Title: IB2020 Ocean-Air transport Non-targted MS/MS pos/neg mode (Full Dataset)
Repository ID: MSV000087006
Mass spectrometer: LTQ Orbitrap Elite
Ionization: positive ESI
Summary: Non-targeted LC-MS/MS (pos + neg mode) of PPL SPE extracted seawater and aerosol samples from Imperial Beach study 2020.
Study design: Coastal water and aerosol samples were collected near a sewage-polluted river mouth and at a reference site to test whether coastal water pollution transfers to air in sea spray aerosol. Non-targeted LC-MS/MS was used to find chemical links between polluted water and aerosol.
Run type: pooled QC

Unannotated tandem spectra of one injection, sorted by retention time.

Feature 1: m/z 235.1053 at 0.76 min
(109.065; 1); (111.053; 17); (121.101; 1); (125.059; 1); (135.082; 1); (137.059; 2); (147.079; 1); (147.117; 2); (149.131; 1); (151.038; 51); (151.074; 2); (157.100; 2); (159.116; 2); (161.095; 2); (161.131; 2); (165.090; 2); (175.074; 3); (175.111; 4); (175.147; 3); (177.090; 2); (179.107; 3); (189.090; 4); (189.127; 4); (193.085; 3); (193.121; 3); (199.076; 1); (199.148; 2); (203.070; 2); (207.080; 2); (207.101; 2); (207.138; 1); (217.085; 5); (217.122; 6); (217.159; 4); (217.194; 1); (235.105; 100)

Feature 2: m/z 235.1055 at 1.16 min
(111.053; 19); (111.080; 1); (119.085; 1); (123.079; 1); (126.167; 1); (133.100; 2); (137.095; 1); (147.080; 1); (147.115; 1); (149.095; 1); (151.038; 52); (161.058; 1); (161.095; 2); (161.131; 1); (165.090; 1); (171.115; 1); (175.074; 3); (175.110; 3); (175.147; 2); (177.090; 1); (179.106; 1); (182.844; 1); (189.089; 2); (189.126; 2); (193.085; 2); (193.121; 2); (199.148; 2); (203.070; 2); (205.225; 1); (207.100; 1); (207.136; 1); (217.085; 3); (217.121; 5); (217.158; 3); (217.194; 1); (235.104; 100)

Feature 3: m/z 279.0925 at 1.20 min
(93.042; 1); (109.101; 1); (123.080; 2); (153.990; 1); (219.054; 3); (219.137; 1); (237.024; 1); (251.846; 1); (261.185; 1); (271.122; 1); (279.093; 100)

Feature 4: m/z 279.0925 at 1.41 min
(62.917; 1); (72.925; 1); (80.948; 2); (101.099; 1); (119.957; 1); (167.880; 1); (189.088; 1); (219.100; 1); (229.869; 1); (233.116; 1); (243.137; 1); (247.095; 1); (249.767; 1); (261.110; 1); (261.147; 2); (261.184; 2); (264.905; 1); (279.093; 100)

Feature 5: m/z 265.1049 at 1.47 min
(50.015; 2); (55.931; 2); (61.999; 3); (67.085; 2); (72.044; 9); (73.975; 2); (75.017; 2); (81.952; 2); (84.099; 2); (96.100; 2); (99.044; 3); (100.075; 100); (101.973; 2); (107.086; 2); (109.101; 3); (119.084; 4); (125.880; 3); (127.075; 3); (137.041; 3); (165.089; 3); (177.127; 3); (187.112; 3); (195.064; 6); (205.085; 6); (205.121; 3); (219.100; 5); (219.137; 5); (233.079; 3); (247.095; 5); (247.131; 12); (247.169; 8); (265.103; 35)

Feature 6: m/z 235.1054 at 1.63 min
(86.096; 1); (95.085; 1); (111.053; 16); (113.962; 1); (119.084; 1); (133.101; 1); (137.060; 1); (147.116; 1); (151.038; 52); (154.143; 1); (161.096; 1); (164.946; 1); (165.090; 1); (173.096; 1); (175.075; 2); (175.111; 3); (175.148; 1); (177.090; 1); (179.106; 2); (189.090; 3); (189.127; 3); (189.163; 1); (192.024; 1); (193.085; 2); (193.122; 1); (194.212; 1); (199.148; 1); (203.071; 2); (207.081; 1); (207.101; 1); (207.138; 1); (217.086; 2); (217.121; 4); (217.158; 4); (217.194; 1); (235.105; 100)

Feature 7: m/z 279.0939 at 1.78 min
(80.948; 1); (132.946; 1); (219.056; 2); (233.151; 1); (244.993; 1); (279.093; 100)

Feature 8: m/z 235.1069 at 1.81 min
(81.993; 1); (107.086; 1); (111.053; 20); (123.080; 1); (133.100; 1); (137.096; 1); (141.095; 1); (147.080; 1); (147.852; 1); (149.095; 2); (151.039; 52); (159.080; 1); (161.096; 1); (161.132; 1); (175.075; 2); (175.111; 3); (175.148; 2); (177.090; 1); (177.127; 1); (179.106; 1); (189.052; 1); (189.089; 2); (189.127; 3); (193.086; 2); (193.122; 2); (203.069; 1); (207.100; 2); (207.137; 1); (216.882; 1); (217.085; 4); (217.101; 1); (217.121; 5); (217.157; 3); (235.105; 100)

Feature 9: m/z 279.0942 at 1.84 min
(57.923; 1); (77.892; 1); (80.948; 1); (149.022; 1); (177.126; 1); (219.056; 3); (233.028; 1); (261.110; 2); (261.147; 2); (279.093; 100)

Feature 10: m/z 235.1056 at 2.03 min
(53.940; 1); (81.070; 1); (111.053; 19); (121.162; 1); (123.080; 2); (133.100; 2); (143.085; 1); (147.079; 1); (147.115; 2); (149.022; 1); (149.095; 1); (151.038; 55); (161.095; 3); (165.055; 1); (171.117; 1); (173.131; 1); (175.075; 3); (175.110; 3); (175.148; 2); (177.089; 2); (179.105; 2); (189.090; 2); (189.126; 2); (189.163; 1); (193.122; 2); (199.146; 1); (203.069; 1); (207.054; 2); (207.079; 1); (207.100; 1); (213.906; 1); (217.085; 3); (217.121; 4); (217.138; 1); (217.157; 3); (235.105; 100)

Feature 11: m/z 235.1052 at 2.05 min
(51.992; 1); (81.079; 1); (109.065; 1); (111.053; 19); (112.968; 1); (116.888; 1); (123.080; 1); (139.185; 1); (147.116; 1); (149.096; 1); (151.038; 49); (165.089; 1); (172.925; 1); (175.075; 2); (175.112; 2); (175.148; 2); (177.090; 1); (177.127; 1); (189.091; 2); (189.127; 2); (189.164; 1); (191.086; 1); (193.085; 1); (193.122; 2); (199.113; 1); (199.148; 1); (207.053; 1); (207.101; 1); (207.136; 1); (210.059; 1); (217.086; 3); (217.121; 4); (217.159; 3); (235.106; 100)

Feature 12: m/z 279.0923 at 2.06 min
(56.015; 1); (80.948; 1); (95.103; 1); (128.973; 1); (135.089; 1); (144.077; 1); (145.190; 1); (202.895; 1); (212.135; 1); (219.056; 2); (233.153; 1); (235.027; 1); (247.133; 1); (261.148; 2); (261.185; 1); (267.995; 1); (279.093; 100)

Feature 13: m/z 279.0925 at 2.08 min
(59.937; 1); (64.921; 1); (93.026; 1); (152.898; 1); (165.127; 1); (177.226; 1); (201.126; 1); (218.848; 1); (219.056; 3); (219.099; 1); (219.137; 1); (261.146; 1); (261.183; 1); (279.093; 100)

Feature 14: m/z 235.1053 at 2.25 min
(91.929; 1); (94.020; 1); (95.085; 1); (100.909; 1); (111.053; 18); (127.125; 1); (131.973; 1); (133.100; 2); (135.080; 1); (147.115; 2); (149.821; 1); (151.038; 49); (151.074; 1); (161.059; 1); (163.074; 1); (175.074; 2); (175.111; 3); (175.147; 1); (177.090; 2); (177.127; 1); (189.090; 2); (189.127; 2); (193.085; 2); (193.121; 1); (199.148; 1); (207.098; 2); (217.085; 3); (217.121; 4); (217.157; 3); (235.104; 100)

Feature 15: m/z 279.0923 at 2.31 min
(55.961; 1); (82.984; 1); (182.182; 1); (196.022; 2); (199.975; 1); (219.055; 3); (219.137; 2); (226.026; 1); (261.147; 1); (279.093; 100)

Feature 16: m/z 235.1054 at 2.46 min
(68.955; 1); (69.890; 1); (111.053; 17); (125.059; 1); (133.064; 1); (135.043; 1); (135.157; 1); (146.865; 1); (151.038; 49); (151.110; 1); (159.116; 1); (161.096; 1); (175.074; 2); (175.111; 3); (175.148; 1); (183.157; 1); (189.090; 2); (189.126; 2); (193.085; 1); (193.121; 2); (203.069; 2); (207.081; 1); (207.136; 1); (217.085; 3); (217.121; 3); (217.158; 4); (230.169; 1); (235.105; 100)

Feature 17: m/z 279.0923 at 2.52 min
(52.017; 1); (64.071; 1); (80.947; 2); (84.007; 1); (95.085; 1); (101.052; 1); (149.005; 1); (154.057; 1); (181.231; 1); (219.054; 3); (233.116; 1); (261.147; 2); (261.180; 1); (279.092; 100)

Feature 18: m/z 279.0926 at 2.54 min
(52.034; 1); (54.017; 1); (66.069; 1); (117.088; 1); (182.842; 1); (189.035; 1); (190.145; 1); (193.121; 1); (219.057; 3); (261.148; 2); (279.092; 100)

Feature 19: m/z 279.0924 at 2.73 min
(60.954; 1); (77.078; 1); (88.930; 1); (100.884; 1); (149.023; 1); (164.817; 1); (191.142; 1); (201.009; 1); (219.057; 3); (269.848; 1); (279.093; 100)

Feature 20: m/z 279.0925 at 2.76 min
(79.087; 1); (112.903; 1); (114.846; 1); (131.880; 1); (141.180; 1); (161.132; 1); (166.798; 1); (181.068; 1); (216.791; 1); (219.056; 2); (261.147; 1); (279.093; 100)

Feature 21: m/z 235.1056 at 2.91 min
(104.082; 1); (108.880; 1); (111.053; 17); (128.081; 1); (137.096; 2); (140.156; 1); (147.116; 1); (151.038; 47); (157.100; 1); (161.095; 1); (165.090; 1); (168.995; 1); (175.075; 2); (175.110; 2); (175.147; 2); (177.127; 1); (178.137; 1); (179.069; 1); (189.089; 3); (193.084; 1); (193.121; 2); (207.053; 1); (207.100; 2); (207.137; 1); (217.084; 3); (217.122; 4); (217.158; 4); (235.104; 100)

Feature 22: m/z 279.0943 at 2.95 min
(80.947; 2); (153.852; 1); (157.018; 1); (181.184; 1); (200.934; 1); (219.056; 4); (233.113; 1); (255.258; 1); (261.148; 2); (279.093; 100)

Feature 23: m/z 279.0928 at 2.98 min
(67.907; 1); (68.087; 1); (104.018; 1); (107.014; 1); (107.874; 1); (110.059; 1); (119.886; 1); (128.022; 1); (145.013; 1); (146.151; 1); (149.004; 1); (152.024; 1); (159.807; 1); (179.173; 1); (197.993; 1); (219.056; 2); (219.102; 1); (261.146; 2); (279.092; 100)

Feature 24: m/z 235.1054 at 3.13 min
(55.936; 1); (67.889; 1); (76.997; 1); (90.016; 1); (97.012; 1); (104.138; 1); (111.053; 18); (119.055; 1); (133.100; 2); (144.076; 1); (147.080; 1); (147.116; 1); (147.928; 1); (150.829; 1); (151.038; 49); (171.116; 2); (175.074; 1); (175.110; 1); (175.148; 2); (179.134; 1); (189.090; 2); (189.126; 3); (207.100; 2); (217.084; 3); (217.121; 3); (217.158; 3); (229.065; 1); (235.105; 100)

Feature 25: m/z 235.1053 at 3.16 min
(70.037; 1); (111.053; 16); (120.141; 1); (121.101; 1); (126.029; 1); (133.063; 1); (133.101; 1); (134.172; 1); (143.085; 1); (147.081; 1); (151.038; 54); (151.075; 1); (153.043; 1); (161.058; 1); (161.096; 2); (165.091; 1); (175.075; 2); (175.112; 2); (175.148; 2); (179.107; 2); (189.091; 2); (189.127; 3); (189.164; 2); (193.085; 2); (193.121; 2); (200.996; 1); (217.086; 2); (217.123; 4); (217.158; 4); (217.194; 2); (235.106; 100)

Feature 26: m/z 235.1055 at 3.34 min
(55.077; 1); (61.905; 1); (95.898; 1); (107.085; 1); (111.053; 20); (128.091; 1); (131.085; 1); (137.096; 1); (147.079; 2); (147.116; 2); (151.038; 49); (175.074; 3); (175.110; 3); (175.147; 2); (177.090; 2); (177.127; 2); (179.106; 2); (189.090; 2); (189.127; 2); (189.163; 1); (193.085; 3); (193.123; 3); (207.101; 2); (217.085; 3); (217.122; 2); (217.157; 4); (235.105; 100)

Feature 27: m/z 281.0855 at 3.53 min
(92.049; 1); (108.044; 5); (124.086; 41); (125.090; 3); (126.094; 1); (156.011; 2); (157.014; 3); (158.006; 30); (176.016; 6); (188.028; 1); (204.043; 4); (205.046; 7); (206.038; 68); (213.113; 5); (215.116; 1); (281.086; 100)

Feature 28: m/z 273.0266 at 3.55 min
(68.049; 2); (92.049; 1); (108.044; 22); (110.059; 1); (116.027; 3); (118.023; 3); (156.011; 100); (157.014; 7); (158.006; 87); (174.021; 2); (176.016; 2); (179.969; 1); (273.026; 20)

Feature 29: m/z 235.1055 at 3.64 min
(56.949; 1); (82.019; 1); (86.096; 1); (108.879; 1); (109.100; 2); (111.053; 18); (117.883; 1); (119.084; 1); (125.879; 2); (135.079; 1); (151.038; 53); (175.074; 2); (175.110; 3); (175.147; 3); (179.069; 1); (189.089; 2); (189.127; 3); (189.163; 1); (197.834; 1); (199.148; 1); (203.069; 1); (207.100; 2); (207.136; 2); (213.772; 1); (217.084; 2); (217.121; 3); (217.158; 3); (235.105; 100)

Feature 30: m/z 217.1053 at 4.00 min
(64.070; 1); (97.129; 1); (105.033; 1); (109.979; 1); (116.126; 1); (131.085; 1); (137.017; 1); (159.116; 1); (161.095; 1); (175.074; 2); (175.111; 2); (189.091; 2); (189.128; 1); (192.197; 1); (199.075; 3); (199.111; 3); (199.148; 2); (217.104; 100)

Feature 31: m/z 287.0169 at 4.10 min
(68.049; 1); (108.044; 14); (132.013; 3); (156.011; 100); (157.014; 5); (158.006; 11); (174.021; 2); (287.017; 9)

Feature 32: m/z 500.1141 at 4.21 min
(63.049; 2); (71.984; 2); (87.933; 3); (95.066; 3); (209.073; 3); (245.101; 3); (323.137; 5); (339.134; 11); (359.338; 3); (389.409; 3); (472.083; 11); (500.113; 100)

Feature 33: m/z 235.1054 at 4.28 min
(79.884; 1); (109.077; 1); (111.053; 17); (124.924; 1); (135.027; 1); (135.116; 1); (147.079; 2); (151.038; 52); (161.095; 1); (161.131; 1); (175.074; 2); (175.111; 3); (175.147; 2); (179.105; 2); (189.127; 3); (197.227; 1); (200.035; 1); (203.069; 1); (207.051; 1); (207.101; 1); (207.136; 2); (217.084; 2); (217.121; 4); (217.156; 2); (235.104; 100)

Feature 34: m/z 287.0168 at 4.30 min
(100.076; 2); (108.044; 12); (132.014; 2); (156.011; 100); (158.006; 15); (174.022; 2); (241.160; 1); (287.017; 11)

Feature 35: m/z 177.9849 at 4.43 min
(50.947; 26); (70.927; 28); (91.054; 71); (96.013; 29); (119.049; 53); (119.086; 100); (154.970; 34); (160.075; 59); (160.107; 29)

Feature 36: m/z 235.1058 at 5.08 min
(58.946; 1); (62.002; 1); (97.065; 2); (98.122; 2); (111.053; 19); (114.038; 2); (117.901; 1); (119.884; 2); (151.038; 54); (175.075; 3); (175.111; 3); (177.127; 2); (189.091; 2); (189.126; 2); (189.163; 2); (206.793; 2); (207.100; 4); (207.136; 2); (217.085; 4); (217.121; 4); (217.158; 5); (217.194; 2); (235.105; 100)

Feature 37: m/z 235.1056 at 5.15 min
(57.034; 1); (57.056; 1); (77.046; 1); (83.903; 1); (109.950; 2); (111.053; 19); (115.998; 1); (150.180; 1); (151.038; 54); (151.074; 3); (159.115; 2); (175.074; 3); (175.111; 4); (175.147; 3); (177.125; 2); (189.089; 3); (189.126; 2); (193.121; 3); (207.052; 3); (207.101; 2); (217.084; 3); (217.120; 4); (217.157; 4); (226.923; 2); (235.104; 100)

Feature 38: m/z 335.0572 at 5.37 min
(68.079; 5); (119.029; 5); (165.155; 5); (300.868; 5); (311.077; 10); (335.058; 100)

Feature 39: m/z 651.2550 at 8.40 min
(336.119; 68); (337.122; 100); (338.125; 67)

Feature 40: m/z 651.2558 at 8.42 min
(336.119; 70); (337.122; 100); (338.125; 72); (552.576; 2)
